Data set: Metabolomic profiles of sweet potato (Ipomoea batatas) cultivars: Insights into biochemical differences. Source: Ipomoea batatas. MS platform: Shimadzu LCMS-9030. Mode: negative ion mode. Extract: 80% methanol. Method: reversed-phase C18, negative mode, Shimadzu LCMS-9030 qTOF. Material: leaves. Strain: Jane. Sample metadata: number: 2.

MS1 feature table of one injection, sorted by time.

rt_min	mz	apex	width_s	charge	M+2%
3.84	516.4733	3.3e3	11	-	-
3.84	805.2051	1.5e3	4	-	-
3.84	513.2027	1.1e3	5	-	-
3.84	179.0348	2.2e3	10	-	-
3.84	983.2878	1.5e3	7	1	-
3.84	382.9923	1.1e3	5	-	-
3.84	517.3709	8.8e2	3	-	-
3.84	517.5943	2.3e3	9	-	-
3.84	516.9564	2.0e3	2	3	-
3.85	515.5149	3.2e3	9	-	-
3.85	819.2199	9.7e2	4	-	-
3.85	985.3029	2.5e3	4	1	31
3.85	354.0037	1.5e3	4	-	-
3.85	395.1498	1.1e3	3	-	-
3.86	467.1597	1.5e3	4	-	-
3.86	291.0910	1.3e3	4	-	-
3.86	491.1201	1.9e3	7	1	-
3.86	513.0647	1.2e3	1	-	-
3.86	301.0355	3.2e3	5	-	-
3.86	601.2466	2.1e3	2	-	-
3.86	494.1024	9.7e2	5	-	-
3.87	469.1750	2.7e3	5	1	-
3.87	517.7594	1.6e3	9	-	-
3.87	602.2659	1.4e3	2	-	-
3.87	513.1608	1.7e3	1	1	-
3.87	512.8688	9.4e2	1	-	-
3.87	597.1012	3.3e3	11	-	-
3.87	559.0634	1.4e3	4	-	-
3.87	517.3871	1.4e3	1	-	-
3.87	723.1582	1.2e3	12	-	-
3.88	979.2167	2.4e3	4	1	-
3.88	354.0187	1.6e3	1	-	-
3.88	602.3842	1.5e3	2	-	-
3.88	893.2215	1.4e3	3	-	-
3.88	602.8441	1.3e3	2	-	-
3.88	602.7875	1.1e3	2	-	-
3.88	993.2342	1.1e3	5	-	-
3.88	514.9220	1.1e3	2	-	-
3.88	779.1488	1.0e3	6	-	-
3.88	512.5642	1.3e3	2	-	-
3.88	713.0508	1.3e3	5	-	-
3.89	173.0452	2.1e3	5	-	-
3.89	513.1632	1.7e3	7	-	-
3.89	601.9905	1.0e3	2	-	-
3.89	605.1298	1.0e3	3	-	-
3.89	439.0894	3.3e3	4	1	-
3.89	699.0951	3.0e3	5	-	-
3.89	601.3884	1.4e3	3	-	-
3.89	683.1026	1.2e3	4	-	-
3.89	603.2490	9.3e2	4	-	-
3.89	602.2872	2.1e3	3	1	-
3.89	601.3584	1.3e3	4	3	-
3.90	439.0883	3.1e3	6	1	-
3.90	515.7346	2.8e3	4	-	-
3.90	805.1688	1.5e3	3	-	-
3.90	615.0960	1.4e3	12	-	-
3.90	601.8002	1.3e3	3	-	-
3.90	602.6140	9.1e2	5	-	-
3.90	439.1835	8.9e2	5	-	-
3.90	899.2279	1.8e3	4	1	-
3.90	601.9189	1.0e3	2	-	-
3.90	551.0971	1.6e3	7	-	-
3.90	598.1055	1.1e3	12	-	-
3.90	602.7043	1.1e3	6	-	-
3.90	602.5807	1.0e3	5	-	-
3.91	515.4368	1.8e3	2	-	-
3.91	515.6653	1.7e3	2	-	-
3.91	354.0057	1.1e3	2	-	-
3.91	700.0994	1.1e3	5	-	-
3.91	602.6707	9.2e2	6	-	-
3.91	515.6822	3.3e3	3	-	-
3.91	515.8069	3.2e3	3	-	-
3.91	923.3839	1.8e3	2	-	-
3.91	601.8873	1.3e3	3	-	-
3.91	601.6783	1.3e3	2	-	-
3.92	549.0901	2.0e3	7	-	-
3.92	404.9965	1.8e3	2	-	-
3.92	922.3588	1.8e3	2	-	-
3.92	922.5171	8.9e2	2	-	-
3.92	922.4206	2.4e3	1	1	-
3.92	821.1078	2.2e3	3	-	-
3.92	623.1032	1.5e3	8	-	-
3.92	882.3139	1.4e3	4	-	-
3.92	725.1734	1.4e3	5	-	-
3.92	607.1318	2.1e3	6	-	-
3.92	945.2720	1.6e3	6	1	-
3.92	922.5547	1.3e3	2	-	-
3.92	922.3382	1.2e3	1	-	-
3.92	869.1872	1.1e3	2	-	-
3.92	829.0951	1.1e3	3	-	-
3.92	585.2223	9.4e2	9	-	-
3.93	922.1217	1.2e3	2	-	-
3.93	627.1102	1.1e3	15	-	-
3.93	347.0778	1.0e3	3	-	-
3.93	596.1374	9.6e2	11	-	-
3.93	286.0444	8.8e2	5	-	-
3.93	339.1088	2.3e3	6	-	-
3.93	935.2317	1.8e3	3	-	-
3.93	515.0333	1.3e3	2	-	-
3.93	970.1339	1.1e3	3	-	-
3.93	406.1846	1.1e3	2	-	-
3.93	921.6680	1.0e3	2	-	-
3.93	822.1115	9.5e2	3	-	-
3.94	922.3797	2.3e3	3	-	-
3.94	601.2450	2.2e3	3	-	-
3.94	405.6433	1.7e3	1	-	-
3.94	503.1206	1.6e3	7	-	-
3.94	923.0238	1.1e3	1	-	-
3.94	870.2154	1.0e3	8	-	-
3.94	511.0873	9.7e2	4	-	-
3.94	922.5004	9.3e2	1	-	-
3.94	509.0881	1.6e3	7	-	-
3.94	405.3061	1.4e3	1	1	-
3.94	405.6860	1.3e3	2	-	-
3.94	541.1934	1.2e3	11	-	-
3.94	405.7176	1.1e3	3	-	-
3.94	865.1814	9.1e2	9	-	-
3.94	858.1981	8.8e2	7	-	-
3.94	717.1439	1.4e3	1	-	-
3.94	883.2379	9.8e2	5	-	-
3.94	923.4040	9.0e2	2	-	-
3.94	936.2333	8.8e2	4	-	-
3.95	225.0227	1.7e3	4	-	-
3.95	487.1256	1.3e3	4	-	-
3.95	915.2046	2.4e3	4	1	-
3.95	922.3592	1.5e3	2	-	-
3.95	943.1996	1.0e3	5	-	-
3.95	405.5059	1.0e3	2	-	-
3.95	875.2051	9.6e2	11	-	-
3.95	417.1774	2.9e3	4	1	-
3.95	903.1089	2.2e3	5	-	-
3.95	498.1407	1.6e3	5	-	-
3.95	895.1431	1.5e3	5	-	-
3.95	956.2953	1.4e3	3	-	-
3.95	717.1536	1.3e3	8	-	-
3.95	959.1573	1.2e3	4	-	-
3.95	999.2491	1.1e3	3	-	-
3.95	556.0939	9.2e2	4	-	-
3.96	863.1703	1.7e3	8	1	-
3.96	406.2169	1.2e3	3	-	-
3.96	649.1571	2.3e3	8	1	-
3.96	449.2033	1.8e3	5	-	-
3.96	881.2716	1.7e3	3	-	-
3.96	193.7498	1.1e3	4	-	-
3.96	405.2912	1.0e3	4	-	-
3.96	584.0893	1.0e3	5	-	-
3.96	406.4804	9.2e2	2	-	-
3.97	955.2923	2.1e3	4	-	-
3.97	451.0712	1.9e3	4	-	-
3.97	461.2034	1.3e3	6	-	-
3.97	193.2528	2.9e3	4	-	-
3.97	193.3617	2.4e3	4	-	-
3.97	515.4575	2.0e3	5	-	-
3.97	193.4876	1.4e3	4	-	-
3.97	407.1920	1.3e3	5	-	-
3.97	904.1114	1.2e3	5	-	-
3.97	194.1251	1.1e3	6	-	-
3.97	194.0284	1.1e3	4	-	-
3.97	193.6857	9.6e2	4	-	-
3.97	721.1788	9.6e2	3	-	-
3.97	405.2082	3.4e3	4	-	-
3.97	134.0034	3.3e3	2	-	-
3.97	193.3434	2.5e3	5	-	-
3.97	461.1096	2.5e3	5	-	-
3.97	781.1641	2.2e3	4	1	-
3.97	507.1513	2.0e3	4	-	-
3.97	193.3241	1.6e3	4	-	-
3.97	193.4252	1.4e3	2	-	-
3.97	193.8793	1.3e3	5	-	-
3.97	517.5942	1.2e3	4	-	-
3.97	193.8962	1.0e3	6	-	-
3.97	194.3091	9.4e2	5	-	-
3.97	194.2769	8.9e2	5	-	-
3.98	134.0360	2.3e3	6	-	-
3.98	693.2792	1.6e3	7	1	-
3.98	475.2194	1.4e3	8	-	-
3.98	193.2922	1.4e3	4	-	-
3.98	193.5183	1.4e3	3	-	-
3.98	193.7006	1.3e3	4	-	-
3.98	601.2314	1.3e3	4	-	-
3.98	515.9655	1.1e3	1	-	-
3.98	193.9139	1.1e3	5	-	-
3.98	423.1315	1.0e3	5	-	-
3.98	194.0133	1.0e3	6	-	-
3.98	193.6497	9.9e2	4	-	-
3.98	515.8163	2.9e3	3	-	-
3.98	497.1094	2.7e3	5	1	-
3.98	193.4122	1.9e3	4	-	-
3.98	193.5681	1.7e3	4	-	-
3.98	193.6675	1.3e3	4	-	-
3.98	824.2197	1.2e3	4	-	-
3.98	193.9483	1.2e3	5	-	-
3.98	193.9298	1.2e3	5	-	-
3.98	691.1319	1.1e3	8	-	-
3.98	440.0207	1.1e3	4	-	-
3.98	373.1514	1.1e3	5	-	-
3.98	194.1423	9.6e2	6	-	-
3.99	132.9961	2.1e3	3	-	-
3.99	193.5012	1.7e3	4	-	-
3.99	193.4453	1.6e3	4	-	-
3.99	193.9804	1.5e3	4	-	-
3.99	229.0273	9.8e2	7	-	-
3.99	477.1049	3.2e3	5	1	-
3.99	515.9908	1.9e3	2	-	-
3.99	515.8863	1.6e3	2	2	-
3.99	911.1378	1.4e3	4	1	-
3.99	193.9954	1.2e3	5	-	-
3.99	527.0502	1.1e3	4	-	-
3.99	517.7856	9.6e2	1	-	-
3.99	194.2129	8.9e2	5	-	-
3.99	823.2148	2.8e3	5	-	-
3.99	405.1820	2.5e3	6	-	-
3.99	851.1631	1.6e3	6	1	-
3.99	306.0983	1.5e3	3	-	-
4.00	515.9788	2.0e3	3	-	-
4.00	193.3943	1.9e3	5	-	-
4.00	611.1776	1.8e3	8	-	-
4.00	539.1043	1.4e3	9	-	-
4.00	515.9284	1.4e3	6	-	-
4.00	871.2151	1.2e3	12	-	-
4.00	478.1066	1.1e3	5	-	-
4.00	995.3221	9.0e2	4	-	-
4.00	395.0086	3.2e3	4	1	-
4.00	193.2736	1.7e3	5	-	-
4.00	493.1487	1.3e3	7	-	-
4.00	502.2664	1.1e3	4	-	-
4.00	740.1392	9.4e2	6	-	-
4.01	781.2027	3.1e3	4	1	-
4.01	515.7411	2.6e3	2	-	-
4.01	193.4253	1.4e3	1	-	-
4.01	678.3001	1.2e3	3	2	-
4.01	515.9463	1.2e3	4	-	-
4.01	677.8862	1.1e3	2	-	-
4.01	703.1310	1.1e3	2	-	-
4.01	517.5592	1.1e3	7	-	-
4.01	194.2351	9.2e2	5	-	-
4.01	677.4278	1.4e3	3	-	-
4.01	677.7396	1.4e3	3	-	-
4.01	999.2786	1.3e3	5	-	-
4.01	512.0943	1.1e3	14	-	-
4.01	612.1812	8.9e2	7	-	-
4.01	701.1313	2.3e3	6	-	-
4.01	641.2255	1.9e3	4	-	-
4.01	739.1356	1.9e3	9	-	-
4.01	678.8842	1.8e3	2	-	-
4.01	678.2802	1.7e3	2	-	-
4.01	447.1681	1.3e3	4	-	-
4.02	449.1828	2.8e3	4	1	-
4.02	513.2248	1.7e3	2	-	-
4.02	516.0154	1.5e3	4	-	-
4.02	678.4517	1.2e3	2	2	-
4.02	855.1897	9.3e2	11	-	-
4.02	497.3351	2.8e3	5	1	-
4.02	678.2922	2.6e3	2	-	-
4.02	345.1095	1.8e3	4	-	-
4.02	579.1344	1.1e3	5	-	-
4.02	505.1841	1.0e3	6	-	-
4.03	680.1619	3.2e3	5	1	-
4.03	679.2627	2.5e3	12	1	-
4.03	597.2205	2.4e3	7	-	-
4.03	516.6130	1.3e3	1	-	-
4.03	642.2306	1.3e3	4	-	-
4.03	343.1543	1.3e3	4	-	-
4.03	635.2750	1.1e3	4	-	-
4.03	985.2792	9.8e2	4	-	-
4.03	678.3117	3.5e3	1	-	-
4.03	439.1617	3.4e3	6	1	-
4.03	519.1420	3.0e3	5	1	-
4.03	757.1202	1.7e3	5	-	-
4.03	963.2952	1.3e3	5	1	-
4.03	678.4097	1.0e3	2	-	-
4.03	553.0822	9.2e2	2	-	-
4.03	699.1342	1.8e3	6	1	-
4.03	457.1724	1.4e3	5	-	-
4.03	349.1504	1.3e3	4	-	-
4.03	675.1361	1.1e3	7	-	-
4.04	431.1358	2.1e3	6	1	-
4.04	515.8271	1.8e3	2	-	-
4.04	505.2062	1.4e3	1	-	-
4.04	684.2555	1.1e3	5	-	-
4.04	833.1986	1.0e3	4	-	-
4.04	549.1333	1.0e3	5	-	-
4.04	515.3327	9.5e2	4	-	-
4.04	515.0341	2.1e3	3	-	-
4.04	475.2560	1.8e3	5	1	-
4.04	516.3107	1.5e3	3	-	-
4.04	615.1050	1.4e3	5	-	-
4.04	537.2144	1.3e3	2	-	-
4.04	825.2280	1.3e3	5	-	-
4.04	885.1928	1.2e3	3	1	-
4.04	515.3823	1.2e3	4	-	-
4.04	553.2292	9.3e2	8	-	-
4.05	538.1057	2.8e3	18	-	-
4.05	597.3878	2.4e3	4	1	-
4.05	309.1012	1.9e3	6	-	-
4.05	678.3361	1.6e3	4	-	-
4.05	598.2245	1.1e3	4	-	-
4.05	415.1244	1.1e3	5	-	-
4.05	551.0986	1.0e3	6	-	-
4.05	516.2770	3.3e3	2	-	-
4.05	547.2381	2.4e3	4	1	-
4.05	515.6673	1.7e3	6	-	-
4.05	516.0314	1.7e3	2	-	-
4.05	553.1940	1.6e3	17	-	-
4.05	338.0725	1.4e3	6	-	-
4.05	516.3446	1.1e3	2	-	-
4.05	702.1345	9.8e2	5	-	-
4.05	565.2369	9.6e2	2	-	-
4.05	519.2454	2.8e3	7	-	-
4.05	520.2412	2.0e3	3	-	-
4.05	678.2995	1.3e3	1	-	-
4.05	317.0701	1.1e3	4	-	-
4.05	307.0860	9.0e2	6	-	-
4.06	515.7145	1.9e3	3	-	-
4.06	515.8681	1.7e3	3	-	-
4.06	609.2202	1.6e3	7	-	-
4.06	697.3076	1.4e3	4	-	-
4.06	587.2347	1.0e3	6	-	-
4.06	601.2833	9.8e2	4	-	-
4.06	540.2303	9.0e2	3	-	-
4.06	512.2226	3.2e3	6	-	-
4.06	522.2645	2.2e3	12	-	-
4.06	521.1706	2.1e3	5	-	-
4.06	857.1959	2.0e3	13	-	-
4.06	430.1536	1.7e3	5	-	-
4.06	511.0899	1.4e3	13	-	-
4.06	601.2321	1.2e3	2	-	-
4.06	457.2462	1.2e3	7	-	-
4.06	595.2129	1.2e3	3	-	-
4.06	537.2074	1.1e3	7	-	-
4.06	903.4462	8.8e2	3	-	-
4.06	568.1217	3.5e3	6	1	-
4.06	451.1625	2.4e3	6	-	-
4.06	288.1538	2.2e3	4	-	-
4.06	477.2347	1.8e3	8	-	-
4.06	193.1477	1.7e3	8	-	-
4.06	229.1447	1.6e3	5	-	-
4.06	514.6133	1.2e3	9	-	-
4.06	385.1521	1.0e3	6	-	-
4.07	413.1127	2.7e3	5	-	-
4.07	539.2268	2.2e3	5	-	-
4.07	578.1977	1.6e3	6	-	-
4.07	515.3893	1.4e3	2	-	-
4.07	619.1702	1.2e3	6	-	-
4.07	515.8973	9.7e2	3	-	-
4.07	445.2448	2.5e3	5	1	-
4.07	547.1979	1.6e3	2	-	-
4.07	705.1475	1.4e3	11	-	-
4.07	372.1389	1.2e3	4	-	-
4.07	652.2162	1.2e3	5	-	-
4.07	541.2283	1.2e3	5	-	-
4.07	397.1510	1.1e3	9	-	-
4.08	561.1260	3.5e3	4	1	-
4.08	708.1668	2.9e3	11	-	-
4.08	550.2583	2.3e3	4	-	-
4.08	805.2381	1.2e3	3	-	-
4.08	446.1913	1.1e3	4	-	-
4.08	858.1992	9.7e2	6	-	-
4.08	475.1536	9.6e2	3	-	-
4.08	805.2101	1.5e3	2	-	-
4.08	625.2479	1.0e3	2	-	-
4.08	681.2222	9.5e2	3	-	-
4.08	515.4185	9.4e2	2	3	-
4.08	737.1739	2.6e3	6	1	-
4.08	523.1823	1.8e3	5	-	-
4.08	465.1980	1.4e3	4	-	-
4.08	707.2005	1.3e3	4	1	-
4.08	515.7225	9.7e2	2	-	-
4.09	945.2526	1.9e3	4	1	-
4.09	515.3648	1.7e3	3	-	-
4.09	495.1909	1.6e3	12	1	-
4.09	623.1422	1.5e3	4	1	-
4.09	647.1416	1.4e3	9	-	-
4.09	585.1834	1.1e3	4	-	-
4.09	633.2192	1.0e3	16	-	-
4.09	429.1757	2.7e3	8	-	-
4.09	437.1456	2.0e3	4	1	-
4.09	661.1554	1.0e3	3	-	-
4.09	923.3556	1.0e3	2	-	-
4.09	601.2776	9.6e2	3	-	-
4.09	520.1918	9.3e2	5	-	-
4.09	419.2287	2.3e3	5	-	-
4.09	459.1303	2.2e3	4	-	-
4.09	871.3621	1.6e3	4	1	-
4.09	551.1820	1.5e3	5	-	-
4.09	625.2388	1.0e3	6	-	-
4.09	859.3022	8.8e2	3	-	-
4.10	635.2357	3.0e3	7	1	-
4.10	915.3872	2.7e3	3	1	-
4.10	913.3726	2.2e3	3	1	-
4.10	927.2590	2.0e3	4	1	-
4.10	805.2010	1.4e3	4	-	-
4.10	515.7800	1.4e3	3	-	-
4.10	391.2702	9.7e2	6	-	-
4.10	949.2402	2.0e3	5	-	-
4.10	691.1677	1.3e3	5	-	-
4.10	415.1530	1.3e3	5	-	-
4.10	565.1976	1.2e3	2	-	-
4.10	870.2178	1.1e3	4	-	-
4.10	787.1965	9.0e2	2	-	-
